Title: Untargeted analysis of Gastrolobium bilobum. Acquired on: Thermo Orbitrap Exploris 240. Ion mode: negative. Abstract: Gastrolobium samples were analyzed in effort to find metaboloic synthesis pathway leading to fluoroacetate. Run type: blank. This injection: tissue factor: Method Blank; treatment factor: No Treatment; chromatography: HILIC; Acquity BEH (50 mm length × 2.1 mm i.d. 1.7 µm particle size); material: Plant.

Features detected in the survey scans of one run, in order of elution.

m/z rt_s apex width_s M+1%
227.0564 99 9.4e4 3 -
342.8772 99 7.6e4 3 -
275.8881 99 3.8e4 2 -
68.9958 99 1.1e5 3 -
272.8830 99 5.7e4 2 -
328.9041 99 5.5e4 2 -
326.8300 99 5.0e4 2 -
318.8725 99 3.5e4 2 -
210.9691 99 3.5e4 3 -
228.9874 99 6.5e4 2 -
194.9886 99 5.3e4 6 -
236.8306 99 4.5e4 1 -
145.9236 99 1.2e5 8 -
146.0347 99 6.4e4 3 -
194.8557 99 5.8e4 6 -
177.9032 99 2.1e5 5 -
359.8771 99 2.0e5 2 -
136.8917 99 1.5e5 1 -
335.7967 99 1.1e5 1 -
135.8948 99 5.7e4 1 -
361.8740 99 5.7e4 1 -
192.9001 100 2.1e5 1 -
215.8686 100 1.8e5 1 -
184.8684 100 1.8e5 1 -
92.9280 100 1.8e5 1 -
179.8407 100 1.1e5 1 -
303.8604 100 1.0e5 1 -
220.8455 100 1.0e5 1 -
119.9076 100 9.6e4 2 -
217.8501 100 8.7e4 1 -
203.8441 100 6.7e4 1 -
313.8379 100 5.7e4 1 -
125.8733 100 5.4e4 1 -
172.8425 100 2.0e5 1 -
269.8448 100 1.8e5 1 -
181.8376 100 1.7e5 1 -
223.8395 100 1.6e5 1 -
163.8974 100 1.6e5 2 -
220.8536 100 1.5e5 1 -
217.8656 100 1.4e5 1 -
